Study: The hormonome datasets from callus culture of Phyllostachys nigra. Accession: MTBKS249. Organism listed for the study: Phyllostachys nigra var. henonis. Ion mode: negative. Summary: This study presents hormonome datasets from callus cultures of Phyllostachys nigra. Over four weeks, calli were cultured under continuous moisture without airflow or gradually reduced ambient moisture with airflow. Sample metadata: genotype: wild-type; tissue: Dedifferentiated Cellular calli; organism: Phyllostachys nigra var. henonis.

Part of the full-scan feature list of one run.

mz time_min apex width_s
290.988 6.06 1.7e3 2
291.091 6.11 2.3e5 6
291.172 6.15 3.0e4 3
289.166 6.15 1.8e6 3
291.136 6.19 1.2e3 3
290.988 6.28 1.2e3 3
289.180 6.32 2.4e3 5
291.165 6.33 1.6e4 4
289.113 6.35 2.0e5 5
291.117 6.35 2.8e3 2
291.064 6.36 4.4e3 7
289.076 6.38 2.0e4 10
291.181 6.39 4.2e4 8
291.108 6.40 1.1e5 8
291.099 6.41 4.8e4 6
289.120 6.41 3.9e4 5
289.084 6.42 8.3e3 10
291.091 6.44 9.0e5 5
289.166 6.45 7.4e5 7
289.130 6.46 1.5e5 10
290.988 6.53 1.5e3 4
289.104 6.54 5.7e3 5
289.060 6.57 3.9e3 11
289.166 6.62 6.1e5 8
291.172 6.62 1.1e4 7
289.076 6.65 2.3e4 8
290.988 6.67 1.4e3 4
289.049 6.69 1.3e3 3
289.104 6.70 6.7e3 6
291.053 6.72 2.0e3 12
291.008 6.73 1.5e3 3
290.988 6.74 1.9e3 3
289.179 6.77 2.0e3 3
289.039 6.80 1.9e3 4
291.126 6.81 2.2e3 11
289.113 6.83 5.3e3 10
289.120 6.84 2.5e4 6
291.096 6.87 5.3e5 5
289.084 6.89 3.3e4 6
289.179 6.90 6.0e3 5
289.183 6.91 6.7e3 6
289.152 6.92 2.9e3 3
289.144 6.92 2.1e3 2
289.105 6.94 1.3e4 5
289.032 6.95 2.2e3 8
289.049 6.96 2.3e3 16
289.013 6.97 8.7e3 12
291.124 6.97 2.0e3 3
290.988 6.99 2.3e3 3
291.160 7.01 2.4e3 7
289.076 7.02 1.9e5 9
291.072 7.03 1.1e4 9
291.160 7.05 1.4e3 3
289.092 7.09 3.0e5 6
291.054 7.09 2.8e3 5
291.160 7.12 2.7e3 4
290.988 7.12 1.8e3 4
291.127 7.14 1.7e3 4
291.091 7.16 1.9e5 10
291.181 7.18 5.1e4 18
291.145 7.21 1.4e5 7
291.171 7.25 5.0e4 5
289.166 7.25 2.7e6 6
290.989 7.28 2.5e3 9
289.103 7.29 1.1e4 6
289.112 7.29 6.8e3 2
291.161 7.30 2.0e3 3
291.074 7.33 4.2e3 9
291.054 7.33 1.8e3 6
289.084 7.33 3.7e4 8
289.062 7.34 1.8e4 32
289.120 7.37 1.1e4 4
291.099 7.37 6.4e4 12
291.136 7.40 9.5e3 12
291.160 7.43 2.1e3 5
137.049 7.52 3.0e3 5
137.052 7.54 2.4e3 5
140.986 7.54 2.2e4 3
137.044 7.56 4.4e3 5
137.036 7.57 3.2e3 6
137.097 7.58 9.5e2 8
140.986 7.60 3.6e4 3
136.992 7.63 4.8e3 10
137.004 7.64 2.0e3 19
137.020 7.65 1.2e4 8
141.050 7.66 4.4e3 3
140.986 7.69 4.1e4 7
141.017 7.74 4.0e4 45
136.991 7.75 3.8e3 2
137.097 7.75 1.7e3 10
140.986 7.76 3.9e4 3
137.030 7.77 6.5e2 2
137.036 7.81 3.5e3 30
140.986 7.82 4.3e4 3
136.992 7.85 3.5e3 6
137.061 7.85 3.0e3 16
141.067 7.87 9.8e2 10
141.056 7.91 4.7e4 14
136.991 7.92 2.9e3 2
136.974 7.92 1.6e3 5
140.986 7.93 3.6e4 2
136.991 7.96 3.1e3 4
141.050 8.00 4.6e5 8
137.061 8.02 1.3e4 7
140.986 8.04 3.8e4 9
141.044 8.07 1.9e3 4
137.024 8.08 1.9e5 38
141.031 8.08 2.7e3 3
141.067 8.10 1.2e3 4
137.030 8.12 1.3e3 3
137.019 8.13 9.4e2 2
140.986 8.16 4.2e4 9
137.036 8.17 3.0e3 4
141.002 8.20 1.2e3 3
141.092 8.24 1.4e4 16
137.061 8.24 3.8e3 7
137.097 8.24 2.8e3 4
141.031 8.25 2.9e3 13
137.036 8.26 3.3e3 8
141.067 8.28 8.1e2 8
141.002 8.34 2.1e3 3
137.024 8.37 1.1e5 14
141.019 8.39 2.2e4 71
141.002 8.41 5.0e3 6
137.052 8.43 1.1e3 6
140.986 8.44 3.5e4 2
136.991 8.45 3.0e3 2
137.050 8.45 1.5e3 8
137.036 8.46 3.4e3 6
136.991 8.48 3.2e3 3
141.002 8.48 4.2e3 5
137.004 8.49 8.6e2 11
137.061 8.50 2.7e3 15
140.986 8.53 3.5e4 5
137.024 8.54 1.0e5 12
141.031 8.56 3.1e3 15
141.056 8.57 1.1e4 3
137.036 8.58 2.5e3 3
137.044 8.58 1.3e3 15
137.004 8.59 1.0e3 6
141.038 8.60 7.0e3 7
136.992 8.60 3.7e3 11
141.092 8.61 1.6e4 9
140.986 8.62 3.9e4 6
137.036 8.62 3.1e3 6
136.999 8.63 9.5e2 8
141.056 8.65 1.1e4 6
347.118 8.76 1.9e4 10
347.147 8.77 1.1e4 5
349.224 8.77 1.6e4 10
349.115 8.78 1.9e4 8
349.105 8.79 4.0e4 6
347.172 8.80 2.2e5 7
349.177 8.81 1.2e4 5
347.190 8.84 3.8e3 5
347.089 8.85 1.1e4 14
347.079 8.85 2.6e3 4
349.151 8.85 2.4e5 15
349.051 8.91 1.3e3 3
347.080 8.93 1.6e3 2
347.007 8.94 1.8e3 6
349.198 9.00 2.3e3 3
347.190 9.01 2.8e4 6
347.155 9.04 1.1e4 6
349.163 9.04 1.1e6 6
347.099 9.05 1.3e4 9
349.223 9.09 3.2e4 8
347.117 9.09 2.6e4 10
349.174 9.09 8.7e3 3
347.190 9.17 3.3e3 3
349.094 9.19 2.3e5 5
349.187 9.22 1.8e5 11
347.146 9.23 4.2e3 6
349.105 9.23 3.7e4 6
346.995 9.25 7.5e4 47
347.198 9.31 3.0e3 14
349.070 9.33 1.6e3 2
349.214 9.37 1.6e3 3
347.126 9.39 2.7e5 9
347.135 9.41 3.1e5 6
349.141 9.41 2.6e4 9
349.187 9.42 1.3e5 8
349.214 9.46 1.5e3 5
347.078 9.46 4.2e3 3
349.178 9.48 3.5e3 2
179.083 9.52 1.9e3 6
179.108 9.53 2.5e3 23
179.088 9.61 3.9e4 6
179.119 9.69 3.4e4 6
174.056 9.70 4.5e3 29
174.049 9.70 1.6e3 10
179.091 9.73 1.2e4 6
179.002 9.79 9.8e2 6
174.085 9.82 1.1e5 8
179.014 9.86 2.0e4 61
174.122 9.88 5.8e3 7
174.096 9.95 9.6e2 10
178.994 9.96 3.4e3 99
179.056 9.98 6.4e3 101
174.020 10.01 1.9e3 57
